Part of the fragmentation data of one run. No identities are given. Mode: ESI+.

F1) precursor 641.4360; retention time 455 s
[115.0705, 6%],[117.0894, 20%],[175.1330, 12%],[180.8951, 9%],[186.1200, 11%],[195.9899, 9%],[207.1439, 8%],[302.2101, 7%],[327.1841, 9%],[331.0798, 6%],[360.2429, 9%],[375.0261, 6%],[639.8774, 9%],[641.4394, 100%]

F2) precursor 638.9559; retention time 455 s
[83.0456, 31%],[99.0810, 36%],[118.0879, 47%],[175.1282, 66%],[245.1566, 43%],[325.1899, 30%],[338.1060, 31%],[360.7513, 39%],[407.3074, 46%],[417.2086, 30%],[578.9254, 30%],[630.9345, 37%],[636.4407, 35%],[638.9515, 100%]

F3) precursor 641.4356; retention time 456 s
[81.0309, 4%],[117.0909, 6%],[175.1370, 7%],[186.1289, 6%],[215.1464, 6%],[233.1726, 4%],[273.1915, 6%],[365.1418, 3%],[424.3148, 4%],[630.4398, 5%],[630.9373, 4%],[638.9574, 5%],[639.4614, 6%],[641.4379, 100%]

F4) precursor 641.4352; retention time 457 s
[99.0818, 5%],[175.1302, 5%],[177.1108, 4%],[215.1443, 4%],[273.1851, 4%],[302.7080, 6%],[311.3621, 4%],[337.1039, 9%],[371.2433, 4%],[429.2775, 4%],[638.6147, 4%],[638.9662, 5%],[639.9324, 6%],[641.4359, 100%]

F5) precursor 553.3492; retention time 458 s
[87.0412, 8%],[142.9485, 5%],[200.1136, 9%],[205.1444, 5%],[266.9974, 6%],[299.3567, 8%],[359.9680, 6%],[519.7910, 5%],[530.8589, 9%],[531.3572, 11%],[550.6274, 30%],[551.3779, 11%],[551.6301, 19%],[553.3525, 100%]

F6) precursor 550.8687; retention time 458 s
[81.0306, 33%],[87.0431, 100%],[88.0445, 21%],[145.0850, 39%],[200.1140, 32%],[219.1480, 21%],[229.0986, 22%],[268.2236, 21%],[296.7765, 18%],[300.0695, 24%],[340.3140, 18%],[494.2544, 21%],[548.9036, 23%],[550.8615, 54%]

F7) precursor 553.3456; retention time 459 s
[87.0434, 11%],[99.0702, 6%],[234.9617, 7%],[287.1644, 6%],[298.3499, 6%],[309.1520, 6%],[337.0827, 7%],[383.3417, 7%],[424.6632, 7%],[531.3616, 12%],[550.6296, 27%],[551.3763, 8%],[551.6323, 22%],[553.3481, 100%]

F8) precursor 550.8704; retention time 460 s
[134.1077, 49%],[203.1243, 71%],[204.8940, 43%],[225.0363, 41%],[258.1583, 100%],[297.3414, 46%],[298.3483, 39%],[338.1191, 43%],[365.1216, 35%],[489.3952, 38%],[531.4415, 48%],[548.3897, 46%],[548.5294, 55%],[550.8783, 84%]

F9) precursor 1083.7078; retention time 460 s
[88.0446, 10%],[225.1104, 6%],[261.1632, 7%],[265.9309, 6%],[288.8389, 10%],[375.8566, 6%],[444.3228, 6%],[448.8119, 6%],[685.0618, 6%],[1037.6930, 13%],[1039.6923, 7%],[1079.7736, 6%],[1080.7321, 12%],[1083.6980, 100%]

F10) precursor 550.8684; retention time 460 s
[87.0464, 84%],[164.9248, 38%],[187.1431, 37%],[200.1207, 100%],[203.9706, 46%],[281.9239, 37%],[298.3444, 44%],[299.3401, 35%],[337.1111, 73%],[386.7775, 42%],[481.2011, 44%],[527.9892, 61%],[532.6892, 37%],[548.3687, 78%]

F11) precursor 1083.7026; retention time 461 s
[87.0449, 17%],[215.1742, 9%],[241.1830, 7%],[256.1240, 8%],[314.2246, 7%],[329.2139, 8%],[337.1115, 9%],[421.0020, 9%],[625.4313, 8%],[696.9361, 9%],[988.4434, 8%],[1037.6910, 9%],[1081.7341, 12%],[1083.7054, 100%]

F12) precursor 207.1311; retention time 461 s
[83.0614, 21%],[84.0709, 18%],[116.9384, 9%],[124.0859, 50%],[148.0624, 11%],[148.0871, 100%],[149.0943, 24%],[165.1103, 99%],[166.0982, 39%],[166.1211, 23%],[190.1396, 9%]

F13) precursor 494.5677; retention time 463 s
[161.1386, 5%],[197.1035, 5%],[218.0122, 5%],[261.1711, 5%],[270.3103, 5%],[311.0532, 7%],[315.2968, 7%],[335.7009, 5%],[396.1362, 5%],[430.8781, 5%],[448.7560, 5%],[451.0598, 5%],[470.7642, 7%],[494.5647, 100%]

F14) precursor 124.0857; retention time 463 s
[102.9434, 6%],[115.9658, 7%],[124.0857, 100%]

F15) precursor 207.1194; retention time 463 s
[83.0575, 19%],[118.9499, 7%],[124.0863, 12%],[125.0694, 10%],[148.0847, 65%],[149.0838, 14%],[165.1121, 100%],[166.0978, 17%],[166.1153, 19%]

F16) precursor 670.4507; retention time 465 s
[87.0458, 10%],[117.0925, 20%],[164.9371, 11%],[175.1354, 13%],[309.2690, 9%],[337.1067, 9%],[353.2271, 10%],[387.2809, 12%],[389.2752, 9%],[438.2551, 11%],[647.5975, 10%],[655.2344, 11%],[667.9838, 29%],[670.4568, 100%]

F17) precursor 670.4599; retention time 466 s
[117.0897, 9%],[186.1214, 14%],[197.0666, 5%],[311.2507, 6%],[337.1055, 5%],[373.1911, 6%],[378.1190, 6%],[445.2770, 6%],[545.3626, 5%],[659.4470, 7%],[659.9686, 7%],[667.9808, 11%],[668.4747, 7%],[670.4551, 100%]

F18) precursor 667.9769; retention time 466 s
[117.0896, 98%],[175.1309, 33%],[186.1186, 37%],[215.0909, 30%],[215.1471, 36%],[233.1743, 80%],[337.1010, 100%],[445.7395, 33%],[514.7842, 39%],[563.3803, 39%],[584.3945, 40%],[656.9890, 33%],[659.9666, 63%],[667.9697, 46%]

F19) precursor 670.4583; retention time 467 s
[81.0297, 3%],[87.0470, 5%],[117.0913, 7%],[186.1270, 7%],[215.1452, 5%],[231.9523, 3%],[244.1664, 8%],[291.1519, 4%],[291.2115, 4%],[331.2323, 5%],[349.8904, 3%],[445.2453, 3%],[668.7781, 3%],[670.4526, 100%]

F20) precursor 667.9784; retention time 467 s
[77.8997, 20%],[117.0892, 100%],[175.1378, 60%],[186.1238, 37%],[312.2182, 26%],[386.7815, 21%],[510.2809, 21%],[517.3799, 21%],[524.5090, 23%],[545.3621, 23%],[659.9667, 31%],[665.3832, 21%],[665.9885, 28%],[667.9878, 64%]

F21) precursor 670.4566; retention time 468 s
[117.0922, 9%],[164.9296, 3%],[175.1331, 5%],[176.1271, 4%],[215.1416, 6%],[233.1799, 3%],[258.2444, 3%],[273.1873, 4%],[291.2167, 3%],[337.1026, 6%],[659.9640, 4%],[667.9795, 6%],[668.4849, 13%],[670.4575, 100%]

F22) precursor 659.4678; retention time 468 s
[99.0775, 16%],[117.0884, 100%],[157.1021, 17%],[175.1279, 43%],[186.1244, 79%],[215.1469, 24%],[233.1809, 33%],[244.1565, 19%],[254.9493, 15%],[255.1548, 13%],[273.1845, 13%],[337.1026, 16%],[447.2892, 20%],[488.3266, 14%]

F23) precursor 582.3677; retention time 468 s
[81.0317, 8%],[87.0422, 44%],[117.0904, 10%],[183.0560, 5%],[197.1205, 5%],[200.1225, 13%],[203.1313, 14%],[260.0645, 5%],[261.1793, 7%],[267.1690, 5%],[277.1630, 5%],[579.8876, 19%],[580.3969, 10%],[582.3670, 100%]

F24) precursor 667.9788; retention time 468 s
[117.0914, 100%],[129.0518, 28%],[175.1299, 74%],[233.1754, 54%],[244.1638, 39%],[273.1873, 39%],[286.8370, 26%],[291.2192, 34%],[302.7259, 39%],[311.3049, 34%],[389.2541, 29%],[445.2702, 27%],[500.1248, 36%],[667.9722, 88%]

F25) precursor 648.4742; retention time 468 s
[115.0766, 2%],[117.0897, 11%],[175.1337, 12%],[204.1535, 3%],[233.1747, 3%],[291.2181, 3%],[337.0486, 5%],[337.1033, 100%],[338.1110, 18%],[365.1333, 3%]

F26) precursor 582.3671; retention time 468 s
[87.0436, 28%],[145.0894, 2%],[200.1183, 11%],[203.1310, 2%],[229.1423, 7%],[261.1764, 3%],[287.1833, 8%],[345.7277, 3%],[518.9572, 3%],[578.8899, 3%],[579.8892, 12%],[580.3870, 5%],[580.7363, 3%],[582.3685, 100%]

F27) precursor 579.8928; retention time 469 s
[87.0439, 100%],[146.0906, 25%],[175.1323, 17%],[200.1188, 40%],[218.1504, 15%],[229.1405, 18%],[230.1521, 17%],[261.1647, 16%],[288.1869, 17%],[461.3078, 16%],[559.3704, 53%],[559.8647, 18%],[577.3947, 27%],[579.8873, 80%]

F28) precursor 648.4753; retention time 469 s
[99.0819, 4%],[117.0907, 17%],[146.1123, 7%],[164.9297, 2%],[175.1334, 21%],[204.1539, 6%],[233.1767, 3%],[291.2129, 4%],[337.1046, 100%],[338.1075, 14%],[349.2431, 3%],[627.3968, 3%]

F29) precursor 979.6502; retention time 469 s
[88.0445, 4%],[227.1036, 4%],[306.2789, 4%],[328.8265, 4%],[332.8763, 5%],[344.8351, 4%],[365.1414, 4%],[384.8072, 4%],[518.4760, 4%],[578.3135, 4%],[780.6440, 4%],[920.9684, 6%],[933.6400, 6%],[979.6599, 100%]

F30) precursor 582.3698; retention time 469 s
[81.0304, 6%],[87.0427, 15%],[186.1166, 3%],[229.1414, 4%],[255.1107, 2%],[258.1545, 3%],[282.2815, 3%],[365.1402, 3%],[559.3659, 2%],[579.3674, 3%],[579.8776, 7%],[580.3777, 3%],[580.4071, 4%],[582.3679, 100%]

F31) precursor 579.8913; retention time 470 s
[81.0328, 35%],[87.0445, 100%],[99.1166, 36%],[185.9013, 35%],[200.1285, 91%],[203.0462, 49%],[229.1413, 78%],[240.9151, 36%],[313.2454, 44%],[337.1159, 35%],[384.9863, 32%],[559.2772, 40%],[577.4199, 42%],[579.8978, 96%]

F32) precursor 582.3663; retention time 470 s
[81.0322, 5%],[87.0440, 24%],[101.0978, 7%],[200.1373, 6%],[214.1414, 7%],[215.1487, 7%],[229.1454, 18%],[385.2314, 5%],[529.3560, 5%],[531.3040, 6%],[559.3666, 8%],[579.8877, 18%],[580.3913, 12%],[582.3705, 100%]

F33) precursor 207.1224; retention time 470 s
[83.0552, 8%],[101.0581, 6%],[124.0857, 7%],[132.9176, 6%],[148.0902, 37%],[149.0924, 4%],[165.1105, 57%],[166.0982, 37%],[166.1144, 26%],[167.0986, 11%],[190.0978, 4%],[191.1468, 7%],[207.1229, 100%]

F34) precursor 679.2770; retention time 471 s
[194.1194, 2%],[223.1091, 3%],[249.9115, 3%],[283.2637, 2%],[337.1034, 50%],[338.1075, 22%],[365.1367, 100%],[366.0894, 2%],[366.1346, 15%],[367.1291, 5%],[526.3660, 2%],[677.4239, 8%]

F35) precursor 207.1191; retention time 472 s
[83.0589, 13%],[124.0710, 5%],[124.0874, 12%],[125.0645, 5%],[148.0851, 52%],[150.0748, 6%],[165.1145, 100%],[166.0947, 4%],[166.1167, 11%],[167.0742, 4%],[167.0993, 6%],[189.0187, 7%]

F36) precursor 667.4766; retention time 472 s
[81.0295, 44%],[87.0444, 47%],[186.1193, 47%],[273.1884, 42%],[311.2926, 63%],[337.0992, 100%],[351.1174, 58%],[360.2515, 44%],[395.6882, 49%],[447.8209, 58%],[524.4745, 46%],[546.6530, 58%],[568.9460, 56%],[628.8628, 56%]

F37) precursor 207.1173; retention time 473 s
[83.0592, 26%],[124.0867, 23%],[125.0854, 6%],[148.0837, 29%],[149.0785, 6%],[150.0672, 8%],[165.0145, 6%],[165.0876, 5%],[165.1137, 100%],[166.0979, 24%],[167.0995, 6%]

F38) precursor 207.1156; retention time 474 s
[83.0619, 9%],[84.0440, 10%],[124.0825, 33%],[125.0594, 9%],[125.0908, 8%],[148.0876, 62%],[149.0683, 16%],[162.0905, 9%],[165.1139, 100%],[166.1016, 17%],[166.1196, 30%],[167.0946, 12%],[190.1005, 7%]

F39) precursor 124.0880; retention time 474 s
[79.0524, 7%],[84.0627, 5%],[124.0866, 100%]

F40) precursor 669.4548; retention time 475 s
[215.1453, 8%],[233.0871, 15%],[234.1872, 21%],[267.1776, 8%],[274.1913, 8%],[286.8411, 10%],[306.8757, 9%],[326.3141, 8%],[347.1696, 8%],[462.8141, 8%],[652.6190, 9%],[666.6759, 16%],[667.0683, 12%],[669.4458, 100%]

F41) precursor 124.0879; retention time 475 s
[102.9286, 12%],[102.9553, 5%],[116.9710, 12%],[124.0865, 100%]

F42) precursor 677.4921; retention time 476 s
[117.0932, 5%],[163.0341, 3%],[175.1319, 4%],[210.9423, 2%],[286.8369, 3%],[308.2089, 4%],[337.1043, 58%],[338.1002, 8%],[365.0518, 4%],[365.0835, 6%],[365.1342, 100%],[365.2763, 3%],[366.1388, 25%],[367.1396, 6%]

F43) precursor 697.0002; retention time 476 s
[115.0747, 14%],[117.0905, 22%],[175.1347, 16%],[186.1250, 17%],[240.1641, 21%],[255.1554, 17%],[301.0133, 15%],[336.9969, 16%],[337.1039, 100%],[353.2604, 21%],[619.4907, 18%],[653.9855, 18%],[695.3353, 16%],[697.0040, 37%]

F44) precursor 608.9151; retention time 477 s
[87.0452, 100%],[111.0759, 18%],[145.0826, 27%],[175.1338, 16%],[200.1233, 18%],[271.1527, 16%],[276.1877, 32%],[276.2794, 21%],[284.3097, 24%],[311.3162, 17%],[425.6935, 21%],[539.6847, 18%],[606.4355, 27%],[608.9064, 63%]

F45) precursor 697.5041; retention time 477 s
[101.0872, 29%],[117.0019, 26%],[117.0892, 72%],[151.1511, 26%],[190.0205, 27%],[200.1205, 29%],[215.1385, 30%],[273.1744, 30%],[308.9778, 29%],[337.1110, 100%],[338.1047, 76%],[365.1275, 33%],[688.4894, 30%],[697.5017, 75%]

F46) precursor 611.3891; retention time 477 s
[81.0302, 3%],[87.0451, 19%],[145.0856, 5%],[227.0854, 3%],[229.1451, 11%],[230.1482, 3%],[261.1726, 4%],[282.8496, 3%],[287.1843, 4%],[287.6870, 3%],[588.9081, 3%],[608.9131, 20%],[609.4169, 12%],[611.3901, 100%]

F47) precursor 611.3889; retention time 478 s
[87.0448, 27%],[117.0902, 3%],[145.0884, 3%],[200.0925, 2%],[200.1215, 3%],[203.1284, 5%],[231.1525, 2%],[254.1733, 3%],[258.1634, 4%],[287.1830, 3%],[337.1042, 3%],[608.9158, 23%],[609.4152, 16%],[611.3893, 100%]

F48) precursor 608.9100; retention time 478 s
[87.0465, 88%],[166.1308, 18%],[200.1245, 21%],[203.1273, 34%],[258.1581, 16%],[287.6929, 18%],[309.2281, 16%],[365.1354, 17%],[399.2437, 19%],[417.2583, 25%],[461.7092, 18%],[588.3810, 18%],[605.3853, 16%],[608.9138, 100%]

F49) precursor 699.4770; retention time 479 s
[81.0322, 5%],[117.0885, 5%],[175.1310, 6%],[186.1246, 8%],[215.1450, 5%],[233.1763, 3%],[291.2220, 3%],[337.1001, 6%],[447.2914, 4%],[688.4918, 5%],[696.9984, 17%],[697.4273, 3%],[697.5057, 11%],[699.4806, 100%]

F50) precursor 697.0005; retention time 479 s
[81.0267, 19%],[87.0450, 24%],[99.0810, 52%],[117.0905, 100%],[175.1311, 41%],[186.1272, 33%],[215.1434, 30%],[233.1779, 54%],[273.1923, 39%],[273.6948, 28%],[284.3153, 19%],[337.1086, 42%],[689.4922, 23%],[697.0027, 79%]

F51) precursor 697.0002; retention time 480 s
[99.0805, 24%],[117.0904, 73%],[186.1057, 23%],[215.1477, 18%],[233.1730, 27%],[244.1632, 39%],[273.1878, 18%],[337.1094, 25%],[338.1116, 16%],[407.3121, 15%],[688.4717, 37%],[688.9851, 24%],[695.0135, 15%],[697.0005, 100%]

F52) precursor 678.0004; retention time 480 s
[117.0908, 30%],[137.1046, 4%],[146.1156, 6%],[164.9280, 5%],[166.1230, 4%],[175.1322, 25%],[204.1516, 8%],[233.1753, 18%],[243.1008, 4%],[337.1058, 61%],[338.1077, 15%],[339.1127, 4%],[365.1363, 100%],[366.1375, 18%]

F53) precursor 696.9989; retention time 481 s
[87.0436, 28%],[105.0342, 22%],[117.0927, 65%],[175.1324, 30%],[198.1254, 20%],[213.0018, 19%],[215.1440, 66%],[255.1555, 23%],[337.1122, 37%],[487.3154, 27%],[679.0002, 19%],[683.6916, 22%],[688.9898, 22%],[697.0025, 100%]

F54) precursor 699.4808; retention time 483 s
[101.0686, 4%],[117.0920, 9%],[175.1325, 6%],[184.0735, 9%],[244.1635, 8%],[331.2274, 5%],[369.2598, 5%],[386.7515, 5%],[563.3650, 6%],[688.4944, 5%],[689.4807, 7%],[696.9984, 14%],[697.5179, 11%],[699.4752, 100%]

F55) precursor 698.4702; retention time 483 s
[117.0931, 40%],[157.1029, 25%],[164.9255, 13%],[175.1344, 25%],[244.1658, 13%],[337.1033, 48%],[357.1143, 16%],[457.3265, 14%],[496.8595, 23%],[675.5775, 16%],[695.9730, 37%],[696.4947, 21%],[696.6918, 17%],[698.4764, 100%]

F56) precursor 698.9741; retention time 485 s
[97.0649, 18%],[117.0902, 23%],[164.9294, 27%],[186.1241, 28%],[229.1208, 19%],[306.2817, 15%],[331.7402, 15%],[337.1068, 15%],[342.8583, 16%],[688.5004, 16%],[696.0079, 37%],[696.4861, 31%],[697.0090, 25%],[698.9729, 100%]

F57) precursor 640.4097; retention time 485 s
[87.0434, 23%],[89.0569, 9%],[109.0629, 10%],[163.0816, 16%],[229.1451, 19%],[283.2716, 13%],[312.2774, 11%],[394.2334, 10%],[484.3841, 14%],[539.0825, 13%],[637.4333, 10%],[637.9367, 25%],[638.4239, 44%],[640.4122, 100%]

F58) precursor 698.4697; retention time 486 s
[87.0456, 9%],[117.0937, 18%],[175.1317, 11%],[243.1618, 9%],[244.1611, 10%],[302.2123, 24%],[337.0947, 21%],[365.1381, 12%],[398.0562, 11%],[683.3914, 9%],[695.5530, 10%],[696.5079, 13%],[696.9663, 12%],[698.4702, 100%]

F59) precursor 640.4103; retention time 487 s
[81.0308, 3%],[87.0442, 20%],[145.0872, 4%],[200.1242, 4%],[229.1456, 6%],[247.1678, 3%],[258.1674, 4%],[296.1935, 3%],[587.5281, 3%],[617.9013, 4%],[637.9349, 14%],[638.4279, 18%],[638.6060, 4%],[640.4136, 100%]

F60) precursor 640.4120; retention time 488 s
[87.0433, 11%],[145.0848, 3%],[200.1227, 4%],[203.1308, 3%],[204.1320, 3%],[258.1662, 3%],[283.2633, 2%],[337.0967, 3%],[617.4056, 4%],[632.4066, 2%],[637.5518, 2%],[637.9338, 16%],[638.4398, 20%],[640.4120, 100%]

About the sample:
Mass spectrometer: maXis
Sample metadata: run type: blank
Dataset: Danone fermentation study
Tags: fecal, fermentation, fermented foods
